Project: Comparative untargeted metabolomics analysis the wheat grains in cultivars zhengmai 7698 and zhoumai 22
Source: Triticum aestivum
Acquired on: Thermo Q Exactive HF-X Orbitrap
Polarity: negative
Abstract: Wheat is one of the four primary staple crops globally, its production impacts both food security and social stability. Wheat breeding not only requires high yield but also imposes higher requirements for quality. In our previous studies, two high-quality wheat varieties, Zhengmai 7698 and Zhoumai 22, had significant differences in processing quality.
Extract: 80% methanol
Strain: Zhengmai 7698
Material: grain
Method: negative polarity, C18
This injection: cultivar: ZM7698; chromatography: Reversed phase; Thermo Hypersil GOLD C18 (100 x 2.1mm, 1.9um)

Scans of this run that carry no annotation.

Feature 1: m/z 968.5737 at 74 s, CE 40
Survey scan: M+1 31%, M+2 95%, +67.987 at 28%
128.960:43 296.885:21 300.993:100 363.798:16 380.849:19 545.570:17 595.327:19 608.208:20 656.089:16 709.742:33

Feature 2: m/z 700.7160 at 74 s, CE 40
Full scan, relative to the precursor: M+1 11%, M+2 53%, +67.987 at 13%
94.003:15 112.984:66 128.960:31 238.779:21 280.877:15 280.911:31 300.982:100 364.872:25 594.303:15 646.591:14

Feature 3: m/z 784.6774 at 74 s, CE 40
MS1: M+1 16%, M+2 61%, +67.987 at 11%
101.052:14 112.985:21 159.132:17 280.912:16 300.998:100 432.026:15 535.603:13 639.027:14 642.110:16 709.574:32

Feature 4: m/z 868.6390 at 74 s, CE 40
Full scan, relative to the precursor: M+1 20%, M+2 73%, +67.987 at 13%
86.101:16 115.147:14 270.884:14 300.965:49 301.008:100 374.736:16 656.451:15 710.640:17 710.773:46

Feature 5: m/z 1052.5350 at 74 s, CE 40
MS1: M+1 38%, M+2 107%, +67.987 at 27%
128.960:55 300.968:73 301.011:100 710.763:56 741.452:21

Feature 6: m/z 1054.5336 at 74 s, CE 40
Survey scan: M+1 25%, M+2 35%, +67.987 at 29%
98.918:17 128.959:34 293.025:19 296.887:18 300.998:100 710.385:32

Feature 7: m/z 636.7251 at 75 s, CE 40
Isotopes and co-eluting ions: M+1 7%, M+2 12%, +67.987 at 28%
128.960:62 131.046:49 135.834:19 239.026:20 266.193:20 279.882:18 298.883:22 301.006:100 582.668:18

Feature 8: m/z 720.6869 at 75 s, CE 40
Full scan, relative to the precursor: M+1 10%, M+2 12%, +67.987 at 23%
107.141:10 128.960:18 131.045:18 132.917:12 187.139:14 232.964:12 300.997:100 340.164:12 709.953:22 710.070:14

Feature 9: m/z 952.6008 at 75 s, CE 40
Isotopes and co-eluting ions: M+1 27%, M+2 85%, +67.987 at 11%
86.251:5 104.807:5 123.102:5 141.412:5 164.766:5 213.425:100 213.450:9 300.974:17 301.017:9

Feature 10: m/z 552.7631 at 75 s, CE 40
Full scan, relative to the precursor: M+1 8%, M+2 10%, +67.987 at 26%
113.035:22 114.020:10 128.959:100 130.958:34 131.045:91 212.923:8 215.007:42 298.886:15 301.000:10 301.060:7

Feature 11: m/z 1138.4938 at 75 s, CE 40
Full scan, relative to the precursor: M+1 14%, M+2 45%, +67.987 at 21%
94.100:8 96.898:9 173.034:10 213.905:100 213.930:50 273.934:11 300.995:55 452.413:9 492.664:9 844.267:10

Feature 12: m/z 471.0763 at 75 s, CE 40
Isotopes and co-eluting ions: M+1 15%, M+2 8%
128.959:100 220.012:6 341.110:32

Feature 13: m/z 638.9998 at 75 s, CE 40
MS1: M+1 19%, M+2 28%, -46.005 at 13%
81.988:11 106.925:12 128.960:39 131.046:14 197.207:13 301.000:100 338.674:14

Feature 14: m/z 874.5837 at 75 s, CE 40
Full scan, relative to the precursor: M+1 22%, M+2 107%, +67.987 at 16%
81.942:32 139.173:31 261.961:33 300.981:100 421.385:34 449.214:33

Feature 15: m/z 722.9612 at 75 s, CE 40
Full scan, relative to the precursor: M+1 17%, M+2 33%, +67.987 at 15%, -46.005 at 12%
62.017:58 79.914:51 107.949:60 287.962:58 300.951:72 301.003:100 536.888:76

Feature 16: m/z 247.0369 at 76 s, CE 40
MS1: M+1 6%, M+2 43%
78.958:9 96.969:8 110.898:32 131.082:100 156.079:5 173.104:95 211.081:7 247.036:9

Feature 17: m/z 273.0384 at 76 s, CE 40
74.920:2 78.958:48 96.970:7 110.899:2 110.984:41 112.896:4 226.154:3 241.012:14 273.038:100

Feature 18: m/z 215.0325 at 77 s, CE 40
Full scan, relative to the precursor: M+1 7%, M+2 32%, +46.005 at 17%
65.066:6 78.958:100 94.980:26 131.045:34 140.011:51 141.015:29 152.996:12 154.000:10 215.029:94

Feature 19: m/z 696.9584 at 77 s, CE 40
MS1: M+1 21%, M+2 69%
195.143:14 229.878:12 300.997:100 643.355:13

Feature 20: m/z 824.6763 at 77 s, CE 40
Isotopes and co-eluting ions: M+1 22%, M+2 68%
68.073:13 204.914:11 243.195:13 300.984:100 685.774:13 709.429:21

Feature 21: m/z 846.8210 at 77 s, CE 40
61.089:50 300.965:99 301.016:100 683.139:53 723.143:61 728.059:59

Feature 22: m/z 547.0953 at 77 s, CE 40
78.958:25 108.902:40 110.899:53 112.896:29 113.036:40 114.020:19 131.047:100 159.121:22 204.981:74 300.999:49

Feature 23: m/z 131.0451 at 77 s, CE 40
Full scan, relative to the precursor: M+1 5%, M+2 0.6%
50.609:81 54.223:72 70.119:79 73.633:80 109.718:100 111.085:89 115.327:85

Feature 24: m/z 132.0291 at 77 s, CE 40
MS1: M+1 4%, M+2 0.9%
62.424:100 68.164:71 75.242:63 96.557:56 107.853:63 110.344:58 112.341:57 115.945:55

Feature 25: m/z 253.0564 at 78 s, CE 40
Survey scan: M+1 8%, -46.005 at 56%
59.013:29 71.013:42 72.992:51 73.028:12 89.023:28 101.023:46 133.013:33 143.034:18 163.024:69 253.056:100

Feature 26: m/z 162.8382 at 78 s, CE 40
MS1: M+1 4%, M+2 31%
59.013:1 72.993:1 85.029:1 101.023:1 162.838:100

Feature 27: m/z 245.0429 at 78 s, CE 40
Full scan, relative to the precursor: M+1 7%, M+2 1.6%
78.958:53 96.968:5 152.995:69 171.006:31 245.043:100

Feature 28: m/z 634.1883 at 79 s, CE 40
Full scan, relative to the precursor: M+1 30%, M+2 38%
78.959:21 168.044:35 215.095:60 215.121:92 242.080:100 292.078:36 300.994:46 333.825:15 377.088:26 540.362:16

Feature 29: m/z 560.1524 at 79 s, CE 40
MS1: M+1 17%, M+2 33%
78.959:41 92.928:20 168.034:31 168.047:28 218.036:27 262.142:10 300.969:30 301.011:29 341.113:13 377.086:100

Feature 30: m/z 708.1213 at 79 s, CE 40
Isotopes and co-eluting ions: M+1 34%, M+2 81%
108.902:100 113.033:23 135.880:21 168.977:23 191.904:26 300.979:69 379.201:23 669.540:25

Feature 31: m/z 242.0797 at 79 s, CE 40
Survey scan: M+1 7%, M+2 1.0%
78.958:91 152.995:19 168.042:50 171.006:5 242.080:100

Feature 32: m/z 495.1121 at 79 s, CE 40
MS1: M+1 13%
78.958:86 96.968:25 150.979:29 152.995:74 171.006:31 216.927:13 241.015:9 315.049:15 421.075:40 495.112:100

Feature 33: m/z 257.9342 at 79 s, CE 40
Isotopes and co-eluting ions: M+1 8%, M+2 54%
78.958:16 171.006:17 184.001:100 215.755:6 257.934:15

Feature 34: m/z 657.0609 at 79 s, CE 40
78.958:100 96.969:26 152.996:65 217.999:22 218.955:40 218.975:49 218.995:43 301.006:82 521.259:22 583.132:36

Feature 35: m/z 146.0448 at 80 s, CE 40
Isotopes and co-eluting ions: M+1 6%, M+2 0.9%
50.695:81 60.337:83 62.375:100 70.040:100 87.582:83 126.116:100

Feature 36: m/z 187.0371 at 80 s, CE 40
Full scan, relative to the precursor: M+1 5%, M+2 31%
86.895:11 116.112:10 131.081:100 184.231:12 187.040:41

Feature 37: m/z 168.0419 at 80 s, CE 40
78.958:27 79.956:7 96.959:100

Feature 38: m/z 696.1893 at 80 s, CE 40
52.916:28 65.029:26 101.001:26 136.120:27 300.992:100 301.049:32 322.725:28

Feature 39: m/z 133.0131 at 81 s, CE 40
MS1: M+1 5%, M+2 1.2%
51.521:60 54.326:52 56.993:51 62.364:61 71.207:64 90.124:51 108.184:51 115.004:100

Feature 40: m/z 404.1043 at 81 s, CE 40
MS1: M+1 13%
61.987:100

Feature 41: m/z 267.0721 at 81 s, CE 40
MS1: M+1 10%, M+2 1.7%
59.013:13 71.013:15 75.008:8 85.028:17 87.008:8 89.023:7 99.008:5 113.023:28 249.062:3 267.072:100

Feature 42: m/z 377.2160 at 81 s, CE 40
103.877:20 157.066:26 301.003:100 319.653:25

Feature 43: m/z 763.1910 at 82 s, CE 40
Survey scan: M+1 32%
53.985:11 173.922:12 300.995:100 446.758:12 628.800:13 706.096:15 710.110:27

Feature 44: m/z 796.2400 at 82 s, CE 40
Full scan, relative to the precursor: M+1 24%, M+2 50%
128.109:6 213.992:100 300.997:26 310.935:6 658.513:7

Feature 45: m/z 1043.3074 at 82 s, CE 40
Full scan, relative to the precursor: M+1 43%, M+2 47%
209.902:16 278.895:15 282.239:19 300.968:34 301.010:54 539.140:100 710.044:23 710.169:18 733.869:19

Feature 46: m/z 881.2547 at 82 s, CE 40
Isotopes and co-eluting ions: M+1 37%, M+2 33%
125.973:22 280.119:23 300.968:52 301.009:100 710.027:43

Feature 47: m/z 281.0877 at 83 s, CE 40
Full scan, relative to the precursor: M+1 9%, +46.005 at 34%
57.033:5 59.013:9 71.013:25 85.028:30 87.008:11 95.013:4 113.023:53 205.071:8 215.237:6 281.088:100

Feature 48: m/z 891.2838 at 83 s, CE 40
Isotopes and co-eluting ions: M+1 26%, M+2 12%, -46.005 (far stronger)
193.055:25 300.966:43 301.007:100 504.020:27 685.253:28 709.734:46

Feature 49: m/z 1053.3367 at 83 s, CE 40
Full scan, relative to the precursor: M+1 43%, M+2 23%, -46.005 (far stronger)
77.979:53 158.970:48 301.002:100 423.373:63 503.158:60 537.622:52 560.979:54 714.124:70 893.621:65

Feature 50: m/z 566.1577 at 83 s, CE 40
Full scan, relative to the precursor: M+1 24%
61.987:100

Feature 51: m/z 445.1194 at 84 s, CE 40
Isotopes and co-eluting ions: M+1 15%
59.013:45 89.024:4 103.003:100 300.981:10

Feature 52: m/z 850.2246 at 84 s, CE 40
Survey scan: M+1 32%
78.958:79 134.048:14 300.966:63 301.011:79 334.134:14 346.056:100 381.461:16 711.807:50

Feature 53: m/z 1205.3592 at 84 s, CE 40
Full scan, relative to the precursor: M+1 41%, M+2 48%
104.058:15 214.250:100 300.992:65 309.991:14 701.192:65

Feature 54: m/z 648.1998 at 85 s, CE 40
82.029:11 89.025:5 102.852:5 126.020:17 144.029:100 300.990:32 503.170:17 541.676:6 559.104:5

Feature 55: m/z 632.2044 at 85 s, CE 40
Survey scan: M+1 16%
128.034:100 301.001:6 503.161:11

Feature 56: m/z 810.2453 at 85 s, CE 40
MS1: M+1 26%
86.954:14 216.042:100 216.069:74 272.092:21 300.977:32 306.080:46 315.749:20 405.180:22

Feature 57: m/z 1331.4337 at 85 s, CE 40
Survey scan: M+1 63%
113.023:9 179.055:19 221.066:11 300.972:31 301.015:23 314.146:8 665.216:100 709.387:18 827.272:47 1108.756:9

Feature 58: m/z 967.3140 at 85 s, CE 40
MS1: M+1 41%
85.911:12 105.022:14 214.780:14 214.807:46 214.828:74 214.848:56 214.872:23 300.954:26 301.000:100 709.904:16

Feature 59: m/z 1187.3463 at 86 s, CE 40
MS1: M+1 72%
89.024:18 129.995:14 137.867:15 300.900:20 300.960:35 301.016:50 374.118:16 488.402:18 712.411:21 1151.375:100

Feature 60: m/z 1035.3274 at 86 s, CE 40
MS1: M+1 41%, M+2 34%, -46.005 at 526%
300.984:100 306.868:11 379.013:12 383.200:13 426.258:11 453.760:12 470.915:12 709.624:31

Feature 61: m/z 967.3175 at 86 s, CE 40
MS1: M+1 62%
224.100:9 300.987:100 454.473:8 657.266:9 716.302:29 833.131:8 937.340:8

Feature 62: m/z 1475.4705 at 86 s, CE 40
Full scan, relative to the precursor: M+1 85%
113.023:8 160.829:6 179.055:12 213.764:8 213.788:6 221.067:6 300.966:28 301.018:22 716.472:9 1475.477:100

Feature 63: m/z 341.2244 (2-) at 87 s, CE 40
59.013:77 71.013:47 89.023:100 101.023:32 113.023:29 119.034:43 143.034:9 161.045:13 179.055:63 213.701:7

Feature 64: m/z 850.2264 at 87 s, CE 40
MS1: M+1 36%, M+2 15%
78.958:76 106.131:26 300.973:92 301.016:55 346.060:100 525.672:32 673.185:25 710.499:37

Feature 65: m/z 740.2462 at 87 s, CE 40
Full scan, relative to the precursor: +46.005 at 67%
86.114:9 116.035:19 236.080:12 300.985:100 712.640:33

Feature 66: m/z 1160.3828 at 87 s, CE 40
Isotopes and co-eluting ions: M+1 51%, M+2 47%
95.022:17 132.065:17 170.876:20 300.979:100 710.951:35 945.562:22

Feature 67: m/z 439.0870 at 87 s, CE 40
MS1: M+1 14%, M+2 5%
78.958:29 96.960:24 96.970:100 213.908:6 439.087:6

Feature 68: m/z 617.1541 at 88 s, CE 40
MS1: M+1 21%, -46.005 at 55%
83.896:28 112.986:100 161.044:25 207.884:29 252.314:29 300.999:85 301.840:34 353.308:29 485.129:27 548.707:33

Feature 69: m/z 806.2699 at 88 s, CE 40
98.891:15 128.117:14 159.933:16 215.172:17 230.753:14 300.987:100 301.031:26 710.040:19

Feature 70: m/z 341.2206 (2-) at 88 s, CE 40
59.013:85 71.013:47 85.028:8 89.023:100 101.023:34 113.023:29 119.034:41 143.034:8 161.045:15 179.055:57

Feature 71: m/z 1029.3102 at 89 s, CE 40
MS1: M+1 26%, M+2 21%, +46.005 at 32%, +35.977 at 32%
153.019:20 243.052:24 265.308:22 300.953:34 301.003:100 471.306:20 525.140:88 665.958:21 711.076:26 855.220:21

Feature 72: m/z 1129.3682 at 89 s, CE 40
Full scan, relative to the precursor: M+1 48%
89.024:14 93.994:11 179.057:12 211.806:11 220.877:13 300.973:59 301.016:32 503.166:22 625.198:100 709.618:28

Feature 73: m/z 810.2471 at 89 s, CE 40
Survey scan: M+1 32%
213.769:34 213.796:28 213.820:28 300.969:100 301.014:82 306.079:69 326.964:26 451.348:31 709.584:36

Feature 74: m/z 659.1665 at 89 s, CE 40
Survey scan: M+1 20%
72.993:23 112.985:10 115.004:24 133.013:87 136.985:100 154.995:69 245.280:8 300.967:21 301.010:37 463.565:8

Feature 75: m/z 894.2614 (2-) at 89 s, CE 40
146.322:16 300.971:100 301.014:67 711.611:55 1375.091:20

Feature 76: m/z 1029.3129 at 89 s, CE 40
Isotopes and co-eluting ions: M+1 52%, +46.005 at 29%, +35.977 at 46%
194.120:19 223.236:16 243.051:18 300.941:27 300.998:100 438.764:19 525.142:87 687.200:24 890.282:21

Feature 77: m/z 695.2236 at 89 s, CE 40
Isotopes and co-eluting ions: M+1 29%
67.892:8 85.106:9 147.862:9 191.056:100 201.812:10 300.970:50 301.014:42 357.414:9 590.775:10

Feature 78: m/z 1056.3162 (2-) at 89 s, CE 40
147.300:15 300.961:35 301.002:100 500.206:16 503.163:20 709.349:37 776.456:18 901.454:16 1622.667:20 1713.440:18

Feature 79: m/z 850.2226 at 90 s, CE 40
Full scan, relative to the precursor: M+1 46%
78.959:65 115.120:23 180.871:22 223.269:20 300.974:100 301.021:36 346.061:84 348.088:20 600.411:21 709.596:31

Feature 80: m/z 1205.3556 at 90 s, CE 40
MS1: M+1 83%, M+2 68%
120.156:18 123.167:19 300.989:100 495.586:19 701.187:33

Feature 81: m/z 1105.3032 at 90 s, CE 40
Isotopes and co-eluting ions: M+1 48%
300.898:29 300.946:47 300.958:45 301.013:100 464.027:31 489.271:34 687.787:27 711.542:29 759.038:32 1062.869:33

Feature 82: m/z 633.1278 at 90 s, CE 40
107.927:16 128.035:89 129.020:38 208.869:17 290.253:17 293.317:18 300.990:100 414.733:20 421.673:18 503.169:35

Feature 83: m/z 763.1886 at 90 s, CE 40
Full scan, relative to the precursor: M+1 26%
58.938:5 78.958:68 96.960:61 96.969:100 104.118:5 190.004:5 300.972:21 301.019:9 372.937:6 710.882:6

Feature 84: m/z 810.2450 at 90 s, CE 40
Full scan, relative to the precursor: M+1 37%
99.014:5 117.995:6 213.775:100 300.965:9 301.007:20 306.083:7 308.674:6 318.717:6 355.722:6

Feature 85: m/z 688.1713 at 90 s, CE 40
78.958:15 119.994:11 134.048:13 148.928:11 158.934:11 300.961:16 301.004:100 346.061:24 666.259:12

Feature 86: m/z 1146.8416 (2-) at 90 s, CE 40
201.231:6 213.789:100 295.978:6 300.991:28 397.388:6 501.187:7 548.743:6 628.394:7 1246.053:7 1428.098:7

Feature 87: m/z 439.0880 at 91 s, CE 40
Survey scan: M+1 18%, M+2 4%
78.958:32 96.960:45 96.969:100 215.842:4 439.086:6

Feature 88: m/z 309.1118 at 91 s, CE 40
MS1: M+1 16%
59.013:4 64.970:4 71.049:10 87.056:4 99.045:3 146.081:84 217.119:20 301.000:6 309.113:100

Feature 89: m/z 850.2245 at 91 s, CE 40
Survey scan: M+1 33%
78.959:30 300.990:100 346.061:34 709.528:19

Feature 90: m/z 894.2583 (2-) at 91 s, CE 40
152.788:11 163.843:8 166.803:9 213.315:100 213.341:74 214.306:9 300.968:20 301.010:26 780.869:11 1580.435:11

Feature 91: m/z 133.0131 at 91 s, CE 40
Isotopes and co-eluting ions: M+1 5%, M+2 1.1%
55.654:85 58.615:87 67.008:90 72.419:100 118.340:93

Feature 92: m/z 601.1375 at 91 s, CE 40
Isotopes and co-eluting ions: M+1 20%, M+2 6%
78.958:48 96.960:52 96.969:100 300.971:5 301.015:4 601.142:11

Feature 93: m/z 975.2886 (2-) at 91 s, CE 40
167.241:7 213.509:8 213.530:100 238.174:6 300.996:27 344.556:5 382.180:5 484.693:6 639.677:6 770.181:7

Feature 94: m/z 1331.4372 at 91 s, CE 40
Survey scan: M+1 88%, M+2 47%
300.994:100 448.366:16 665.215:67 709.793:31 752.671:16 827.266:39 924.285:16 1147.043:18 1186.628:17

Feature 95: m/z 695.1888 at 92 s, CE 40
63.935:11 166.039:10 191.056:100 234.237:14 284.339:11 301.000:39 534.940:12

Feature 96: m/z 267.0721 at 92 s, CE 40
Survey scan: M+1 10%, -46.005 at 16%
59.013:14 71.013:15 75.008:7 85.028:16 87.008:6 89.023:7 99.008:5 113.023:28 249.062:4 267.072:100

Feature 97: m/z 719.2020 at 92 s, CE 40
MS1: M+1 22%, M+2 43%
196.981:13 300.988:100 377.089:18 599.454:15 710.006:24

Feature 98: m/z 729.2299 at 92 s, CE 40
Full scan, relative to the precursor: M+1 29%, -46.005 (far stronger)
51.110:15 62.417:23 69.892:12 71.996:14 147.323:12 196.447:12 214.389:100 214.416:75 228.519:13 301.002:45

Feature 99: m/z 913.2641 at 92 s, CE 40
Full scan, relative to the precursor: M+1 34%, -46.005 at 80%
300.973:100 301.021:45 682.165:21 709.170:28

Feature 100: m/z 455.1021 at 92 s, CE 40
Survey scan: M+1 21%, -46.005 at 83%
68.995:17 112.984:100 214.006:15 214.042:34 214.071:7 215.172:4 300.974:11 301.014:7 341.111:6 371.417:4

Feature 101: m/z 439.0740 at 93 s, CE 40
78.958:32 96.960:59 96.969:100

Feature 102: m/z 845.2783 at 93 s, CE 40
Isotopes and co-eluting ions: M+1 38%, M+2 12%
111.987:15 179.860:14 240.263:13 300.988:100 384.702:14 503.169:48 710.412:22 836.993:17

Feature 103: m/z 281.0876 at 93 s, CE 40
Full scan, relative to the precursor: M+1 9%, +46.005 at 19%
57.033:4 59.013:11 71.013:24 85.028:32 87.008:11 95.013:4 113.023:52 129.020:3 205.071:6 281.088:100

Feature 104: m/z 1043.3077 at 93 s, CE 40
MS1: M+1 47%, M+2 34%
102.940:27 300.971:99 301.014:100 508.503:30 527.293:28 539.140:52 568.836:34 709.648:59

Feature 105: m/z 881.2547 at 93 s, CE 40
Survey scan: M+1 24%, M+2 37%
69.909:24 213.240:23 290.239:27 300.982:100 301.049:24 373.428:26 374.193:25

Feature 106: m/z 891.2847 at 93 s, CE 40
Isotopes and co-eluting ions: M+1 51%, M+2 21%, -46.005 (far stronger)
71.941:19 88.965:17 280.783:19 300.976:100 401.201:18 604.870:22 710.904:25

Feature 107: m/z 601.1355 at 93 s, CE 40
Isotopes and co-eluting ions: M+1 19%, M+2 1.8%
78.958:41 96.960:84 96.970:100 215.237:23 300.979:5 601.137:12

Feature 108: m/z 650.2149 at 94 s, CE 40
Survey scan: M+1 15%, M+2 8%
69.061:8 99.013:10 102.056:26 128.035:20 146.045:100 301.007:17 605.894:9

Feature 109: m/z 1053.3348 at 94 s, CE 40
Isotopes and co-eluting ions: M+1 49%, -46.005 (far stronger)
80.040:33 123.071:27 295.093:34 300.968:63 301.010:100 710.891:57

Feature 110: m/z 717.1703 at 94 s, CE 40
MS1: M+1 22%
87.008:84 97.007:16 127.002:21 213.002:100 300.967:65 301.011:83 322.017:17 495.873:21 710.424:52

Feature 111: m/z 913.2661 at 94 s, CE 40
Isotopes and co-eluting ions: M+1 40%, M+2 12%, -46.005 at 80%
65.074:30 81.089:33 83.054:38 122.047:31 154.893:35 209.046:33 300.992:100 459.860:32 500.423:33 884.225:41

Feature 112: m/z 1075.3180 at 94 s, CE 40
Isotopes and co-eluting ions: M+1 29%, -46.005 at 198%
134.165:21 171.855:15 175.810:17 300.939:18 300.991:100 493.970:17 566.780:18 688.524:19 711.137:17

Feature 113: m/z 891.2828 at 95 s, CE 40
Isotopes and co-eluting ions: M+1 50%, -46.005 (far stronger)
216.081:25 216.106:100 217.966:12 238.192:15 244.200:13 300.970:22 301.008:26 845.879:14

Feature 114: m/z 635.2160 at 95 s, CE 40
113.036:46 114.019:24 131.045:100 300.977:60 336.161:14 421.461:14 463.953:13 503.167:23

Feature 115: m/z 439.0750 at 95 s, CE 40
78.958:31 96.960:77 96.969:100 300.983:4

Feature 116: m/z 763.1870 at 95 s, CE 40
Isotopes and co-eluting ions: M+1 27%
78.958:33 96.960:100 96.970:61 300.960:9 301.005:22 542.286:5 709.947:5 710.141:6

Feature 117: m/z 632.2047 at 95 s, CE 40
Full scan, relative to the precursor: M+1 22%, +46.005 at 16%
122.919:8 123.104:8 128.034:77 214.754:100 286.308:8 301.005:23 590.341:7

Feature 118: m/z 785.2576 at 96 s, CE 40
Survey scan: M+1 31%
55.783:16 62.462:36 73.660:19 88.813:18 94.301:16 129.468:15 266.414:16 281.091:38 300.982:100 710.882:27
